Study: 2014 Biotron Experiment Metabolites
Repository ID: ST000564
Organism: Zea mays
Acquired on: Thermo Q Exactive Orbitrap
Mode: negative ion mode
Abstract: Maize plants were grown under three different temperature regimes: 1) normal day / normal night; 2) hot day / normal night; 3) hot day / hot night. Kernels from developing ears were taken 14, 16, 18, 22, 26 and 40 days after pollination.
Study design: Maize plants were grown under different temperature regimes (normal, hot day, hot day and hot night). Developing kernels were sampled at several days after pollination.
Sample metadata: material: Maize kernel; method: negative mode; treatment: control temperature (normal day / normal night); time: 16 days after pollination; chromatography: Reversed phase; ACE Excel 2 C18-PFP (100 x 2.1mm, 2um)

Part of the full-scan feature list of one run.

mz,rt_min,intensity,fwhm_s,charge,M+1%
966.5645,16.79,4.1e4,50,-,-
100.9607,16.80,1.7e5,25,-,-
129.9757,16.81,3.9e5,185,-,-
89.0240,16.81,2.9e5,442,-,-
142.9817,16.81,2.2e5,21,-,-
98.9553,16.81,1.6e5,7,-,-
899.5812,16.81,5.1e4,146,-,-
136.8631,16.81,1.2e5,185,-,-
499.2105,16.81,9.0e4,37,-,-
535.1782,16.82,1.9e5,81,-,-
716.5238,16.82,4.5e4,22,-,-
101.0240,16.83,7.6e4,7,-,-
790.5972,16.83,6.1e4,144,-,-
845.6121,16.83,5.2e4,137,-,-
927.3804,16.83,3.9e4,51,-,-
742.5389,16.84,5.0e4,21,1,50
538.1265,16.84,4.5e4,35,-,-
112.9986,16.84,2.6e5,15,-,-
452.9220,16.84,1.3e5,106,-,-
128.0354,16.84,9.8e4,212,-,-
344.9782,16.84,5.2e4,46,-,-
313.0782,16.85,8.2e4,5,1,19
230.9857,16.85,4.2e4,27,-,-
805.5709,16.85,4.1e4,143,-,-
655.1595,16.85,3.9e4,4,-,-
832.6047,16.85,2.6e5,135,-,-
87.0082,16.85,1.8e5,21,-,-
938.5369,16.85,7.1e4,125,-,-
165.0406,16.86,4.0e4,6,-,-
144.9771,16.88,1.1e5,6,-,-
75.0080,16.88,7.3e4,44,-,-
98.9553,16.88,1.4e5,3,-,-
407.2026,16.88,6.6e4,11,1,30
146.9659,16.88,4.5e4,38,-,-
738.5064,16.89,3.8e4,16,-,-
858.6227,16.91,1.4e5,139,-,-
144.9771,16.91,1.1e5,7,-,-
127.0149,16.91,9.1e4,26,-,-
126.9051,16.91,9.0e4,52,-,-
162.9824,16.91,1.8e5,153,-,-
142.9959,16.92,7.6e4,194,-,-
857.6753,16.92,5.9e4,140,-,-
172.9575,16.92,4.0e4,55,-,-
212.9788,16.92,3.9e4,53,-,-
114.9897,16.92,1.7e5,530,-,-
747.5166,16.92,1.2e5,53,-,-
144.9917,16.92,1.2e5,110,-,-
696.4703,16.93,6.9e4,128,-,-
900.5932,16.93,5.0e4,53,-,-
134.8650,16.94,2.5e5,178,-,-
87.0082,16.94,1.8e5,8,-,-
112.9533,16.94,5.9e4,20,-,-
113.0241,16.95,5.8e4,5,-,-
92.0065,16.96,1.8e5,28,-,-
98.9553,16.96,1.5e5,2,-,-
194.9883,16.96,1.4e5,102,-,-
722.5051,16.96,5.8e4,30,-,-
294.9818,16.96,5.3e4,32,-,-
100.0037,16.96,4.0e4,20,-,-
111.0088,16.96,3.8e4,15,-,-
695.4647,16.97,1.6e5,135,-,-
833.6085,16.97,1.2e5,128,-,-
588.8962,16.97,3.9e4,54,-,-
113.0179,16.98,5.4e4,11,-,-
721.5024,16.99,1.4e5,38,-,-
799.5585,16.99,6.0e4,6,-,-
141.0668,16.99,5.7e4,34,-,-
240.9286,17.01,5.1e4,28,-,-
80.0248,17.02,5.1e5,1,-,-
127.0175,17.02,5.1e5,1,-,-
171.0673,17.02,5.0e5,2,-,-
148.0514,17.02,4.9e5,2,-,-
160.0389,17.02,4.5e5,1,-,-
94.0042,17.02,4.4e5,2,-,-
143.0486,17.02,4.4e5,1,-,-
133.0280,17.02,4.4e5,1,-,-
171.0549,17.02,4.3e5,1,-,-
181.0517,17.02,4.2e5,1,1,20
129.0207,17.02,4.2e5,1,-,-
113.0144,17.02,4.1e5,2,-,-
135.0436,17.02,4.0e5,3,-,-
166.0158,17.02,4.0e5,1,-,-
165.0415,17.02,3.8e5,2,-,-
183.0422,17.02,3.8e5,1,-,-
180.0312,17.02,3.8e5,1,-,-
171.0310,17.02,3.8e5,1,-,-
186.0782,17.02,3.6e5,1,-,-
146.0233,17.02,3.6e5,1,-,-
211.0732,17.02,3.5e5,1,-,-
155.0236,17.02,3.4e5,1,-,-
94.0406,17.02,3.3e5,13,-,-
194.0469,17.02,3.3e5,1,-,-
121.0155,17.02,3.2e5,2,-,-
121.0042,17.02,3.2e5,3,-,-
138.0308,17.02,3.2e5,2,-,-
171.9336,17.02,3.2e5,1,-,-
163.0624,17.02,3.2e5,4,-,-
165.0202,17.02,3.1e5,1,-,-
175.0622,17.02,3.1e5,2,-,-
186.0418,17.02,3.1e5,1,-,-
154.0407,17.02,3.0e5,1,-,-
98.0355,17.02,2.9e5,2,-,-
185.0576,17.02,2.9e5,1,-,-
156.0563,17.02,2.9e5,1,-,-
136.0151,17.02,2.9e5,1,-,-
195.0423,17.02,2.8e5,1,-,-
209.0575,17.02,2.7e5,1,-,-
198.0783,17.02,2.7e5,1,-,-
117.0457,17.02,2.7e5,2,-,-
185.0464,17.02,2.7e5,1,-,-
97.0403,17.02,2.6e5,4,-,-
127.9440,17.02,2.5e5,1,-,-
148.0629,17.02,2.4e5,1,-,-
208.0627,17.02,2.4e5,1,-,-
183.0674,17.02,2.4e5,1,-,-
176.0572,17.02,2.4e5,1,-,-
137.0466,17.02,2.4e5,1,-,-
200.0577,17.02,2.3e5,2,-,-
223.0733,17.02,2.3e5,1,-,-
162.0544,17.02,2.3e5,2,-,-
171.0422,17.02,2.2e5,2,-,-
167.9390,17.02,2.2e5,1,-,-
174.0782,17.02,2.2e5,2,-,-
198.0421,17.02,2.2e5,1,-,-
135.0198,17.02,2.2e5,2,-,-
195.0548,17.02,2.2e5,1,-,-
140.0126,17.02,2.1e5,1,-,-
185.0702,17.02,2.1e5,2,-,-
108.9492,17.02,1.9e5,1,-,-
135.0674,17.02,1.9e5,3,-,-
187.0623,17.02,1.8e5,1,-,-
174.0543,17.02,1.8e5,1,-,-
96.0086,17.02,1.8e5,2,-,-
183.0310,17.02,1.7e5,1,-,-
153.0322,17.02,1.7e5,1,-,-
153.0203,17.02,1.7e5,1,1,16
169.0263,17.02,1.6e5,2,-,-
126.0308,17.02,1.6e5,2,-,-
193.0391,17.02,1.6e5,1,-,-
166.0408,17.02,1.6e5,1,-,-
177.0415,17.02,1.6e5,2,-,-
207.0424,17.02,1.6e5,1,-,-
210.0655,17.02,1.6e5,1,-,-
162.0307,17.02,1.5e5,1,-,-
77.0138,17.02,1.5e5,1,-,-
206.0471,17.02,1.4e5,1,-,-
184.0263,17.02,1.4e5,1,-,-
180.0439,17.02,1.4e5,1,-,-
186.0542,17.02,1.4e5,1,-,-
169.0155,17.02,1.4e5,1,-,-
196.0501,17.02,1.4e5,1,-,-
225.0894,17.02,1.4e5,1,-,-
189.0416,17.02,1.3e5,2,-,-
221.0581,17.02,1.3e5,1,-,-
197.0467,17.02,1.3e5,1,-,-
163.0258,17.02,1.3e5,1,-,-
198.0658,17.02,1.3e5,1,-,-
212.0575,17.02,1.2e5,1,-,-
181.0390,17.02,1.2e5,1,-,-
210.0782,17.02,1.2e5,1,-,-
235.0733,17.02,1.2e5,1,-,-
175.0496,17.02,1.2e5,1,-,-
168.0564,17.02,1.2e5,1,-,-
197.0701,17.02,1.1e5,1,-,-
187.0735,17.02,1.1e5,1,-,-
202.0730,17.02,1.1e5,2,-,-
227.0681,17.02,1.0e5,1,-,-
149.9523,17.02,9.3e4,1,-,-
151.0622,17.02,9.3e4,1,-,-
173.0826,17.02,9.1e4,2,-,-
175.0258,17.02,8.9e4,2,-,-
137.0231,17.02,8.7e4,1,-,-
213.0893,17.02,8.4e4,1,-,-
186.0657,17.02,8.2e4,2,-,-
163.0386,17.02,8.0e4,3,-,-
199.0624,17.02,8.0e4,2,-,-
191.0570,17.02,7.8e4,3,-,-
222.0532,17.02,7.8e4,1,-,-
185.0827,17.02,7.6e4,2,-,-
195.0671,17.02,7.5e4,1,-,-
126.9364,17.02,7.4e4,1,-,-
250.0845,17.02,7.1e4,1,-,-
177.0781,17.02,7.0e4,2,-,-
176.0462,17.02,7.0e4,1,-,-
201.0653,17.02,6.8e4,1,-,-
164.0576,17.02,5.8e4,2,-,-
204.0523,17.02,5.7e4,3,-,-
200.0812,17.02,5.4e4,1,-,-
216.0522,17.02,5.4e4,2,-,-
201.0414,17.02,5.2e4,2,-,-
139.0301,17.02,5.0e4,1,-,-
162.0671,17.02,4.7e4,2,-,-
178.0618,17.02,4.3e4,2,-,-
146.0597,17.03,2.8e5,3,-,-
152.9391,17.03,2.7e5,1,-,-
102.0220,17.03,2.6e5,2,-,-
88.0059,17.03,2.5e5,1,-,-
164.0464,17.03,2.5e5,4,-,-
82.0404,17.03,2.3e5,3,-,-
164.0338,17.03,1.3e5,3,-,-
